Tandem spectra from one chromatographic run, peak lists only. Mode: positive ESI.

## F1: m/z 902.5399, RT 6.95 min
Mass,Relative intensity [%]
184.074,100
86.097,20
125.000,11
91.932,11
902.551,8
185.077,5
866.567,2

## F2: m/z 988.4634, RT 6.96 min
Mass,Relative intensity [%]
184.074,100
86.097,24
988.464,18
125.001,15
185.077,8
71.074,4
91.932,2

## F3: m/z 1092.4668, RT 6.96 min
Mass,Relative intensity [%]
184.074,100
86.097,31
1092.471,28
125.000,19
104.108,4
185.077,3
1056.479,2

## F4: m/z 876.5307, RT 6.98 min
Mass,Relative intensity [%]
184.074,100
86.097,21
876.526,11
125.000,10
104.108,3
185.077,3
91.928,2

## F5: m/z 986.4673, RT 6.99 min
Mass,Relative intensity [%]
184.074,100
86.097,25
986.471,21
125.000,15
185.077,5
71.074,4

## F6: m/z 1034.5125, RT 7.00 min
Mass,Relative intensity [%]
184.074,100
86.097,23
1034.507,17
125.000,14
185.077,6
91.930,3
104.108,2
98.985,2

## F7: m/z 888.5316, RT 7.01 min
Mass,Relative intensity [%]
184.074,100
86.097,21
888.525,10
91.934,10
125.001,9
91.927,3
185.079,2

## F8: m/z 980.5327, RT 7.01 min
Mass,Relative intensity [%]
184.074,100
86.097,20
125.000,15
944.539,5
185.077,4

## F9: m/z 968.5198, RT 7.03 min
Mass,Relative intensity [%]
184.074,100
86.097,21
125.000,13
968.522,11
185.078,6
932.545,3
71.074,3
104.108,2

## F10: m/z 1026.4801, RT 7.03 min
Mass,Relative intensity [%]
184.074,100
86.097,28
125.000,17
1026.480,15
91.934,5
990.498,5
185.077,5
104.107,3

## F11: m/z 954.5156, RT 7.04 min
Mass,Relative intensity [%]
184.074,100
86.097,21
125.000,12
91.930,10
185.078,6

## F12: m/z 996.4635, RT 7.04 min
Mass,Relative intensity [%]
184.074,100
86.097,22
996.450,12
125.000,11
185.077,5
960.498,4
667.491,2

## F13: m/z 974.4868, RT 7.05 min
Mass,Relative intensity [%]
184.074,100
86.097,22
974.493,16
125.000,12
185.078,5
71.074,3

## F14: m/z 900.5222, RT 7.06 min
Mass,Relative intensity [%]
184.074,100
86.097,27
900.526,15
125.000,13
643.489,12
185.078,5
644.494,5
91.929,5
71.074,3
104.108,2

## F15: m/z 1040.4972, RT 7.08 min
Mass,Relative intensity [%]
184.074,100
86.097,27
1040.491,17
125.000,15
1004.520,6
185.078,6
91.933,3

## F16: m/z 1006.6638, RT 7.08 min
Mass,Relative intensity [%]
184.074,100
86.097,26
125.000,17
219.175,16
163.112,13
107.050,13
709.327,12
321.134,11
765.391,9
185.077,8
377.197,8
83.050,7
415.177,7
149.060,6

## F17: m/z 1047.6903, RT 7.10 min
Mass,Relative intensity [%]
184.074,100
86.097,25
125.001,14
91.929,6
185.077,5
98.985,3

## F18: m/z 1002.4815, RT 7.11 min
Mass,Relative intensity [%]
184.074,100
86.097,29
1002.479,28
125.000,13
198.090,6
185.077,4
91.933,4
71.074,3

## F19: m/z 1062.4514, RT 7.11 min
Mass,Relative intensity [%]
184.074,100
86.097,21
1062.456,19
125.000,12
185.077,5
1026.470,4
91.934,4
98.985,3
104.108,3
91.928,3

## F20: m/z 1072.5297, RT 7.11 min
Mass,Relative intensity [%]
184.074,100
86.097,26
125.000,15
1036.549,7
185.077,5
198.090,4

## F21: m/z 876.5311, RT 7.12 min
Mass,Relative intensity [%]
184.074,100
86.097,20
876.529,13
125.000,9
185.077,3

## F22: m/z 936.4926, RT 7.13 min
Mass,Relative intensity [%]
184.074,100
86.097,24
936.493,16
125.001,13
185.077,5
71.074,3
900.508,2
198.090,2
104.108,2

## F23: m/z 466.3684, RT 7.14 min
Mass,Relative intensity [%]
59.061,100
466.368,42
89.061,4
425.216,3
91.930,2
73.029,2

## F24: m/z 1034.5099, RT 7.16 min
Mass,Relative intensity [%]
184.074,100
86.097,23
1034.508,14
125.000,13
185.077,6
98.985,2
198.090,2

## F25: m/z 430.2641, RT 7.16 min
Mass,Relative intensity [%]
358.309,100
430.263,32
91.931,18
359.314,16
59.061,11
90.977,8
394.286,8
85.066,4
226.952,3
71.086,2
102.128,2
95.086,2

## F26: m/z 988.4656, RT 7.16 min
Mass,Relative intensity [%]
184.074,100
86.097,25
988.463,21
125.000,15
185.077,7
91.929,5
71.074,2

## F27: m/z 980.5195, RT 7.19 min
Mass,Relative intensity [%]
184.074,100
86.097,23
125.000,15
980.521,13
259.170,10
185.078,5
944.527,3
91.929,3
98.985,3
71.074,2

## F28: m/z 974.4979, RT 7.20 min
Mass,Relative intensity [%]
184.074,100
86.097,21
974.497,17
125.000,13
185.078,6
938.518,3

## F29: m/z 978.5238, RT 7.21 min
Mass,Relative intensity [%]
184.074,100
86.097,24
125.000,13
185.077,5
942.522,3
91.931,2

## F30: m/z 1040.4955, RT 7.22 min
Mass,Relative intensity [%]
184.074,100
86.097,27
1040.496,25
125.000,15
198.090,6
1004.519,6
185.078,5
98.985,5
91.928,4

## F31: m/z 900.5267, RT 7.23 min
Mass,Relative intensity [%]
184.074,100
86.097,18
900.528,10
125.000,9
185.077,4
91.929,4

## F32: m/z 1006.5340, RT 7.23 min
Mass,Relative intensity [%]
184.074,100
86.097,24
125.000,13
185.077,6
970.570,6
71.074,3
938.533,2
98.985,2
104.108,2
971.547,2
198.090,2

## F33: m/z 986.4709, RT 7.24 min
Mass,Relative intensity [%]
184.074,100
86.097,26
125.000,15
986.458,11
185.078,6
71.074,3

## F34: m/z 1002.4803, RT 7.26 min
Mass,Relative intensity [%]
184.074,100
1002.479,27
86.097,25
125.000,15
185.078,8
198.089,7
71.074,3
259.170,2

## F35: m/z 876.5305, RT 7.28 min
Mass,Relative intensity [%]
184.074,100
86.097,19
876.529,12
125.000,10
185.077,3
104.107,2

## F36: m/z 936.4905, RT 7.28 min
Mass,Relative intensity [%]
184.074,100
86.097,27
936.491,19
125.000,14
185.078,5
91.933,3
104.107,3
71.074,3
900.507,2

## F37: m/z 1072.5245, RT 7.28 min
Mass,Relative intensity [%]
184.074,100
86.097,23
1072.524,14
125.000,14
1036.548,6
185.077,6
98.985,4
198.090,4
1037.536,2

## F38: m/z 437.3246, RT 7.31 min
Mass,Relative intensity [%]
102.129,100
437.326,68
91.931,7
71.086,3
133.086,3
59.061,3
88.113,3
60.082,3
195.123,2
149.023,2

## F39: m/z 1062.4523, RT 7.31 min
Mass,Relative intensity [%]
184.074,100
86.097,23
1062.453,15
125.000,15
185.078,6
1026.472,4
104.108,3
98.985,3

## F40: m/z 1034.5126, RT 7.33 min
Mass,Relative intensity [%]
184.074,100
86.097,22
1034.513,17
125.000,14
185.077,7
91.928,3
98.985,3

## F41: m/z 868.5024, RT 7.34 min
Mass,Relative intensity [%]
184.074,100
86.097,19
868.492,13
91.928,10
125.000,8
91.935,5
185.077,3
104.108,2

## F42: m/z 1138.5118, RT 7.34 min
Mass,Relative intensity [%]
184.074,100
86.097,31
1138.515,20
125.000,16
91.933,8
1102.520,5
198.090,5
185.078,5
98.985,2

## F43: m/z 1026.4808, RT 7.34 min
Mass,Relative intensity [%]
184.074,100
86.097,22
1026.487,12
125.000,11
185.078,6
990.510,4

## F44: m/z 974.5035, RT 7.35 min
Mass,Relative intensity [%]
184.074,100
86.097,22
974.494,14
125.000,12
185.078,7
938.538,3
71.074,3

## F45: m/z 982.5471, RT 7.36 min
Mass,Relative intensity [%]
184.074,100
86.097,19
125.000,12
982.549,9
185.078,6
198.089,3
104.108,2
98.985,2

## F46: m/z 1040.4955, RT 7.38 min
Mass,Relative intensity [%]
184.074,100
86.097,25
1040.496,23
125.000,16
185.077,6
1004.527,5
91.930,4
198.089,4
98.985,3
104.107,2

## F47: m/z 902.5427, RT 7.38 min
Mass,Relative intensity [%]
184.074,100
86.097,21
125.000,11
902.542,9
185.078,5

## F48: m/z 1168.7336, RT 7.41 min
Mass,Relative intensity [%]
259.170,100
203.108,23
184.074,12
260.173,12
219.102,9
163.039,8
188.084,6
86.097,5
219.175,5
91.930,3
703.271,3

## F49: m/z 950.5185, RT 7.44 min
Mass,Relative intensity [%]
184.074,100
86.097,28
950.518,17
125.000,15
185.077,5
71.074,2

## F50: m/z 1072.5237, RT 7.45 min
Mass,Relative intensity [%]
184.074,100
86.097,23
1072.526,15
125.000,14
185.077,4
1036.548,4
98.985,3
198.090,3

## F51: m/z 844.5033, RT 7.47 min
Mass,Relative intensity [%]
184.074,100
86.097,22
125.000,12
844.505,5
59.061,5
60.082,3
185.077,3

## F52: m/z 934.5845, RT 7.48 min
Mass,Relative intensity [%]
184.074,100
86.097,19
876.532,13
125.000,11
877.532,4
185.078,3
259.170,3

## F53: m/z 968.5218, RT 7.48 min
Mass,Relative intensity [%]
184.074,100
86.097,23
125.000,13
968.527,12
185.078,4
900.514,4
932.545,3
71.074,2
643.493,2

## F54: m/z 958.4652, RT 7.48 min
Mass,Relative intensity [%]
184.074,100
86.097,21
958.461,12
125.000,11
185.077,4

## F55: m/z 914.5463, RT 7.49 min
Mass,Relative intensity [%]
184.074,100
86.097,25
125.000,14
914.540,11
91.930,10
259.170,7
185.077,5
203.107,4
657.503,4

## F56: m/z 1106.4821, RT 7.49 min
Mass,Relative intensity [%]
184.074,100
86.097,30
1106.493,25
125.000,15
185.078,5
1070.487,5
198.090,5
98.985,5

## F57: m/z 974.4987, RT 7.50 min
Mass,Relative intensity [%]
184.074,100
86.097,25
974.500,15
125.000,14
185.078,6
938.532,3
71.074,3
104.108,2

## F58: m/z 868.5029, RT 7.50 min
Mass,Relative intensity [%]
184.074,100
86.097,21
868.494,11
125.000,11
185.078,4

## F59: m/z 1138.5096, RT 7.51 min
Mass,Relative intensity [%]
184.074,100
86.097,25
1138.514,21
125.000,15
98.985,5
185.078,5
1102.516,3
198.089,3
104.107,3

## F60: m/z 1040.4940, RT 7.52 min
Mass,Relative intensity [%]
184.074,100
86.097,29
1040.492,19
125.000,15
185.077,5
1004.520,4
198.089,4
98.985,2

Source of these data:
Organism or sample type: Homo sapiens
MS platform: Q-Exactive
Preparation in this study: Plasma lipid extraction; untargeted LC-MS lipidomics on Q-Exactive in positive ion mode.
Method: positive mode LC-MS, Q-Exactive
Material: plasma
Clinical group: early-stage lung cancer
Data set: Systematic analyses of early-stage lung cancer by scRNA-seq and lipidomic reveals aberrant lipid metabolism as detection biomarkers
